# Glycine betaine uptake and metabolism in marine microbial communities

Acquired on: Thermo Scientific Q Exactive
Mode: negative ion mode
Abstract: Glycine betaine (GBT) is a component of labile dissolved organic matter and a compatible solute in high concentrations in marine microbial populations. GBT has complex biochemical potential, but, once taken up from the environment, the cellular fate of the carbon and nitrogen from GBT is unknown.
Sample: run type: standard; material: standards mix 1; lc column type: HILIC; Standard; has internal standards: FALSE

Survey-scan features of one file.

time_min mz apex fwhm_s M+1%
3.26 61.9871 2.2e6 8 -
3.30 61.0173 1.1e6 4 -
3.33 116.9275 2.5e6 15 -
3.38 125.0346 8.2e6 34 -
3.38 60.9879 6.1e6 76 -
3.40 241.0830 2.4e6 31 14
3.41 60.9833 1.4e6 7 -
3.46 60.9830 1.4e6 14 -
3.46 60.9668 1.4e6 7 -
3.46 109.0397 1.1e6 6 -
3.47 106.0400 9.7e6 4 5
3.47 107.0352 1.6e6 6 -
3.47 132.0558 1.2e6 5 -
3.47 91.0290 1.0e6 5 -
3.49 60.9958 6.0e6 7 -
3.60 61.0007 1.3e6 30 -
3.60 61.0165 1.2e6 6 -
3.66 60.9958 5.8e6 10 -
3.68 106.0399 1.0e7 7 5
3.68 116.9275 2.4e6 20 -
3.68 83.0239 1.8e6 8 -
3.68 109.0396 1.8e6 6 -
3.68 61.0004 1.4e6 53 -
3.68 82.0399 1.1e6 6 -
3.72 107.0352 1.8e6 6 -
3.72 132.0557 1.3e6 6 -
3.72 91.0290 1.2e6 7 -
3.77 60.9668 2.1e6 7 -
3.77 61.0165 1.5e6 12 -
3.79 60.9829 1.1e6 9 -
3.80 62.9961 7.3e6 496 -
3.80 126.9040 6.3e6 10 -
3.80 61.9871 4.0e6 12 -
3.82 61.0010 1.1e6 6 -
3.89 60.9831 1.3e6 10 -
3.94 209.9487 1.2e6 10 -
3.96 61.9871 2.1e7 18 -
4.00 61.9952 9.8e6 254 -
4.07 106.0399 7.1e6 4 -
4.07 107.0352 1.6e6 4 -
4.07 132.0557 1.1e6 4 -
4.10 61.0011 1.0e6 9 -
4.19 60.9831 1.2e6 6 -
4.30 130.0499 4.6e6 37 -
4.32 83.0239 2.4e6 4 -
4.32 107.0352 1.7e6 3 -
4.32 109.0396 1.5e6 4 -
4.32 82.0399 1.1e6 5 -
4.33 106.0399 1.1e7 3 5
4.33 91.0290 1.2e6 3 -
4.38 60.9829 1.3e6 23 -
4.47 61.9871 2.7e6 16 -
4.60 60.9831 1.3e6 11 -
4.71 60.9958 5.8e6 14 -
4.74 107.0352 1.6e6 6 -
4.74 132.0557 1.0e6 6 -
4.76 60.9879 6.4e6 40 -
4.76 83.0239 1.8e6 13 -
4.82 60.9829 1.4e6 5 -
4.85 106.0399 8.8e6 4 7
4.85 107.0352 2.1e6 4 -
4.85 109.0396 1.6e6 4 -
4.85 82.0399 1.3e6 5 -
4.86 94.9795 4.6e6 285 5
4.86 61.0003 1.2e6 34 -
4.88 60.9668 1.3e6 8 -
4.91 93.0002 1.2e6 18 -
4.96 61.9871 2.4e6 13 -
5.03 106.0399 5.5e6 8 -
5.03 107.0352 1.0e6 8 -
5.10 61.0166 1.3e6 5 -
5.11 60.9958 5.7e6 10 -
5.19 106.0399 4.5e6 4 -
5.20 60.9918 6.2e8 84 -
5.23 61.0010 1.2e6 6 -
5.25 60.9832 1.3e6 22 -
5.37 61.0166 1.2e6 5 -
5.41 106.0399 6.2e6 4 -
5.41 83.0239 2.1e6 4 -
5.41 109.0396 1.2e6 4 -
5.43 107.0352 1.0e6 10 -
5.46 61.0004 1.3e6 44 -
5.47 134.0462 1.7e7 21 -
5.52 60.9958 5.7e6 30 -
5.53 60.9667 1.8e6 8 -
5.53 61.0166 1.4e6 6 -
5.53 60.9831 1.3e6 18 -
5.61 165.0219 4.4e6 65 -
5.64 106.0399 6.1e6 4 5
5.64 87.0440 3.2e6 41 -
5.64 107.0351 1.7e6 4 -
5.70 124.9903 1.2e6 7 -
5.72 61.0005 1.3e6 27 -
5.76 60.9827 1.3e6 5 -
5.85 164.0709 2.8e6 32 -
5.87 106.0399 5.6e6 8 5
5.87 83.0239 1.8e6 7 -
5.90 60.9830 1.2e6 14 -
5.99 60.9668 1.8e6 14 -
6.00 60.9957 5.2e6 14 -
6.00 124.9903 3.7e6 44 -
6.06 111.0189 6.1e6 52 -
6.08 155.0090 9.1e6 48 -
6.15 116.0342 1.3e6 24 -
6.18 60.9830 1.1e6 11 -
6.29 60.9829 1.1e6 8 -
6.30 60.9838 1.1e6 7 -
6.33 61.9954 8.1e6 4 -
6.33 61.0166 9.7e5 16 -
6.38 60.9668 1.5e6 15 -
6.38 60.9829 1.1e6 15 -
6.43 60.9817 9.9e5 5 -
6.44 106.0399 6.9e6 4 6
6.44 107.0352 1.5e6 4 -
6.52 106.0399 4.7e6 4 -
6.55 61.0004 1.3e6 47 -
6.56 106.0399 4.4e6 3 -
6.56 83.0239 1.6e6 9 -
6.61 303.6814 1.5e6 56 -
6.63 60.9829 1.2e6 5 -
6.64 106.0399 5.7e6 4 -
6.64 107.0352 1.2e6 4 -
6.72 128.0343 4.4e6 71 -
6.72 116.0342 1.1e6 33 -
6.73 80.9156 3.2e7 34 -
6.73 78.9177 2.8e7 33 -
6.79 178.8434 2.1e6 45 -
6.81 140.9183 2.6e6 40 -
6.86 142.9163 2.7e6 32 -
6.86 180.8415 2.3e6 42 -
6.90 60.9830 1.3e6 11 -
6.93 106.0399 1.4e7 4 6
6.93 83.0239 3.0e6 4 -
6.93 107.0352 2.8e6 4 -
6.93 109.0396 2.2e6 4 -
6.93 91.0290 1.8e6 4 -
6.93 132.0557 1.7e6 3 -
6.93 82.0399 1.6e6 4 -
6.93 65.0133 1.3e6 6 -
6.93 145.0510 1.2e6 5 -
6.93 92.0242 1.2e6 7 -
6.96 61.0004 1.3e6 22 -
6.96 182.8243 9.7e5 48 -
6.98 60.9667 1.5e6 17 -
6.99 61.0011 1.3e6 4 -
7.02 60.9830 1.3e6 17 -
7.05 60.9918 6.4e8 125 1
7.10 142.9163 1.6e6 21 -
7.17 60.0079 2.6e6 30 -
7.17 61.0005 1.4e6 13 -
7.25 60.9830 1.0e6 5 -
7.42 106.0399 5.2e6 5 6
7.42 107.0352 1.3e6 5 -
7.43 130.0863 2.3e6 13 -
7.45 60.9668 1.6e6 4 -
7.45 60.9832 1.3e6 28 -
7.48 61.0174 1.0e6 5 -
7.52 61.9871 1.9e6 95 -
7.52 61.0004 1.3e6 21 -
7.57 106.0399 7.0e6 5 -
7.57 109.0396 1.4e6 4 -
7.58 107.0352 1.5e6 11 -
7.58 132.0557 1.1e6 14 -
7.72 60.9879 5.8e6 9 -
7.73 61.0006 1.2e6 18 -
7.75 106.0399 6.9e6 4 -
7.75 83.0239 1.9e6 10 -
7.75 109.0396 1.2e6 3 -
7.79 60.9830 1.1e6 9 -
7.84 61.0166 1.1e6 7 -
7.88 60.9667 1.4e6 12 -
7.90 60.9831 1.1e6 5 -
7.96 130.0863 1.2e6 10 -
7.96 169.8332 1.0e6 34 -
8.00 134.8937 3.1e6 53 -
8.00 61.0005 1.0e6 17 -
8.02 146.0450 7.9e6 26 -
8.02 98.9657 1.2e6 14 -
8.02 136.8907 1.1e6 50 -
8.08 60.9666 1.6e6 5 -
8.10 106.0400 3.2e6 4 -
8.10 61.0166 1.1e6 5 -
8.13 155.0011 2.4e6 47 -
8.13 132.8668 1.1e6 27 -
8.16 94.9239 1.0e6 17 -
8.22 92.9268 1.6e6 29 -
8.22 61.9871 1.4e6 16 -
8.23 94.9239 1.1e6 33 -
8.37 128.8911 1.4e6 17 -
8.45 60.9669 1.0e6 5 -
8.52 60.9879 2.5e6 24 -
8.57 106.0399 3.4e6 4 5
8.60 61.9871 1.4e6 14 -
8.68 106.0399 1.9e6 7 -
8.87 98.9657 3.1e6 67 -
8.88 61.9871 1.7e6 12 -
8.93 96.9686 7.5e6 68 -
8.97 61.9871 1.7e6 6 -
9.01 70.9448 1.1e6 23 -
9.04 293.1146 1.0e7 14 15
9.07 106.0399 3.4e6 6 -
9.08 61.9871 1.8e6 7 -
9.11 130.8882 2.3e6 58 13
9.11 128.8911 2.0e6 40 13
9.11 92.9268 1.6e6 44 -
9.13 154.0171 2.5e6 9 -
9.13 167.0125 1.8e6 12 -
9.13 94.9239 1.1e6 26 -
9.16 307.0431 1.0e7 8 9
9.16 61.9870 1.9e6 5 -
9.18 244.0827 1.6e6 11 13
9.19 106.0399 3.9e6 10 5
9.19 107.0352 1.0e6 9 -
9.21 61.0167 1.1e6 5 -
9.22 60.9667 1.5e6 5 -
9.22 170.8325 1.2e6 6 -
9.24 61.0004 1.3e6 14 -
9.24 60.9831 1.0e6 9 -
9.32 60.9879 5.2e6 5 -
9.32 180.0660 3.0e6 11 11
9.36 60.9957 5.8e6 7 -
9.41 60.9831 1.3e6 14 -
9.41 107.0352 1.1e6 5 -
9.43 167.0203 1.2e6 10 -
9.44 61.9871 3.2e6 18 -
9.44 134.8936 1.1e6 4 -
9.46 61.0004 1.4e6 33 -
9.47 135.0289 1.4e7 19 4
9.58 60.9958 6.8e6 41 -
9.58 60.9669 1.6e6 7 -
9.58 61.0166 1.1e6 11 -
9.67 115.0026 2.7e6 13 6
9.67 164.0379 1.9e6 14 7
9.67 60.9827 1.3e6 6 -
9.72 60.9880 5.9e6 14 -
9.75 106.0399 5.0e6 5 4
9.75 107.0352 1.6e6 5 -
9.75 132.0557 1.2e6 5 -
9.77 61.9871 2.2e6 28 -
9.77 61.0165 1.1e6 7 -
9.78 60.9667 1.6e6 6 -
9.81 187.1082 7.4e6 12 9
9.83 62.9961 7.6e6 744 -
9.83 60.9833 1.3e6 16 -
9.90 124.0063 2.2e6 4 -
9.90 253.0930 1.2e6 13 12
9.93 60.9667 1.6e6 5 -
9.95 245.0432 1.9e6 11 -
9.95 60.9829 1.4e6 8 -
9.96 410.5638 9.8e5 20 -
9.99 61.0004 1.4e6 33 -
10.02 124.0063 4.2e6 14 3
10.15 60.9828 1.2e6 6 -
10.16 60.9879 6.0e6 25 -
10.21 60.0079 2.1e6 133 -
10.29 106.0399 4.9e6 4 -
10.29 107.0352 1.5e6 6 -
10.29 60.9830 1.4e6 15 -
10.35 118.0499 1.1e6 15 -
10.38 60.9667 1.2e6 4 -
10.39 383.1146 4.5e6 15 15
10.42 181.0711 1.0e6 11 -
10.47 253.0930 1.4e6 14 11
10.50 60.9831 1.2e6 8 -
10.57 254.6979 2.2e6 39 31
10.59 403.5558 2.1e6 30 -
10.60 61.0166 1.1e6 5 -
10.62 165.0186 7.4e6 13 8
10.62 121.0284 2.5e6 14 12
10.64 808.1192 1.2e6 31 28
10.70 60.9879 6.6e6 55 -
10.70 172.9573 2.7e6 11 -
10.70 154.9465 1.1e6 10 -
10.71 94.9794 1.1e7 32 -
10.71 76.9688 1.2e6 27 -
10.73 60.9831 1.3e6 16 -
10.77 173.0449 8.0e6 12 7
10.77 93.0334 1.2e6 15 -
10.80 106.0399 5.2e6 4 -
10.80 61.9871 2.4e6 14 -
10.80 107.0352 1.8e6 4 -
10.80 132.0557 1.1e6 4 -
10.82 61.0005 1.3e6 54 -
10.83 288.1204 6.2e6 13 11
10.88 61.0010 1.1e6 6 -
10.91 106.0399 3.6e6 4 -
10.91 267.0725 1.8e6 10 14
10.97 60.9828 1.2e6 5 -
11.00 60.9666 1.1e6 7 -
11.02 154.0613 3.2e6 19 7
11.02 61.0166 1.3e6 5 -
11.04 61.9871 2.3e6 7 -
11.04 130.0499 1.8e6 13 8
11.05 61.0013 1.2e6 4 -
11.14 131.0452 1.3e6 15 -
11.16 145.0609 1.4e6 4 -
11.19 60.9668 1.6e6 4 -
11.22 118.0499 1.2e6 11 -
11.26 145.0609 2.6e6 13 7
11.28 60.9828 1.4e6 18 -
11.28 125.0169 1.1e6 12 -
11.32 188.0559 2.4e7 12 8
11.32 128.0343 1.3e6 13 -
11.37 61.0166 1.2e6 7 -
11.40 106.0399 7.5e6 4 5
11.40 107.0352 2.4e6 4 -
11.40 132.0557 1.8e6 4 -
11.40 109.0396 1.7e6 4 -
11.40 83.0239 1.5e6 9 -
11.40 91.0290 1.1e6 7 -
11.40 145.0511 1.1e6 4 -
11.44 353.0598 1.4e6 21 -
11.49 61.0004 1.4e6 33 -
11.56 60.9831 1.3e6 14 -
11.56 104.0342 1.2e6 15 -
11.61 171.0057 1.7e6 13 -
11.62 318.0962 1.7e6 12 12
11.64 317.0549 6.6e6 13 11
11.67 146.0450 7.7e6 12 7
11.67 74.9926 1.0e6 121 -
11.68 60.9828 1.4e6 4 -
11.70 60.9666 1.5e6 8 -
11.73 106.0399 3.1e6 11 -
11.73 107.0352 1.1e6 11 -
11.81 156.0294 4.9e6 10 7
11.82 112.0393 1.0e6 10 -
11.84 174.0401 2.3e6 12 -
11.85 341.1091 5.6e6 13 -
11.90 132.0292 2.0e6 13 -
11.93 61.0172 1.0e6 5 -
11.94 60.9831 1.3e6 16 -
12.00 61.0005 1.3e6 20 -
12.02 60.9668 1.6e6 5 -
12.04 145.0133 6.7e6 11 7
12.04 117.0182 5.9e6 11 5
12.04 101.0233 2.7e6 10 -
12.10 60.9879 6.1e6 9 -
12.10 60.9827 1.0e6 9 -
12.11 90.9702 9.7e5 165 -
12.17 60.9824 1.1e6 6 -
12.19 61.0030 1.1e6 5 -
12.21 174.0878 1.5e6 13 9
12.21 61.0006 1.3e6 28 -
12.22 131.0816 1.8e6 8 -
12.24 60.9830 1.2e6 14 -
12.28 61.9871 2.2e6 154 -
12.33 61.0015 1.2e6 8 -
12.38 165.0186 2.7e6 10 11
12.40 60.9828 1.4e6 10 -
12.40 132.0557 1.0e6 7 -
12.44 115.0026 1.7e6 16 -
12.46 107.0352 1.8e6 11 -
12.49 103.0025 1.8e6 8 -
12.54 60.9958 5.6e6 21 -
12.55 83.0239 1.7e6 5 -
12.60 133.0133 1.4e7 12 4
12.68 60.9879 6.1e6 51 -
12.69 106.0400 9.3e6 4 4
12.69 107.0352 2.6e6 4 -
12.69 109.0396 2.5e6 4 -
12.69 83.0239 2.3e6 5 -
12.69 132.0557 1.7e6 4 8
12.69 145.0510 1.5e6 4 -
12.69 65.0133 1.3e6 4 -
12.69 91.0290 1.1e6 4 -
12.69 92.0242 1.1e6 4 -
12.69 68.0130 1.0e6 4 -
12.80 94.9794 2.1e6 6 -
12.82 254.6978 1.0e6 17 33
12.83 60.9831 1.3e6 8 -
12.86 134.0462 1.1e6 19 -
12.89 60.9832 9.8e5 5 -
12.94 61.0006 1.5e6 53 -
12.96 60.9836 9.9e5 9 -
12.99 60.9829 1.4e6 5 -
13.03 94.9794 2.2e6 11 -
13.10 61.0007 1.4e6 3 -
13.11 60.0079 2.1e6 150 -
13.14 94.9794 1.9e6 8 -
13.14 60.9834 1.1e6 7 -
13.19 106.0399 5.7e6 4 -
13.19 107.0352 2.4e6 7 -
13.19 109.0396 1.8e6 4 -
13.19 83.0239 1.8e6 4 -
13.19 61.0166 1.2e6 4 -
13.19 80.9640 1.2e6 165 -
13.21 60.9667 1.4e6 11 -
13.21 145.0510 1.3e6 6 -
13.24 94.9795 1.9e6 57 -
13.25 74.9926 1.3e6 99 -
13.25 60.9828 1.3e6 5 -
13.33 145.0511 9.7e5 6 -
13.35 60.9669 1.8e6 6 -
13.35 60.9828 1.2e6 6 -
13.49 289.1156 1.3e6 11 14
13.58 106.0399 8.3e6 5 5
13.58 107.0352 2.8e6 5 -
13.58 83.0239 2.8e6 4 -
13.58 109.0396 2.3e6 5 -
13.58 132.0557 1.5e6 5 -
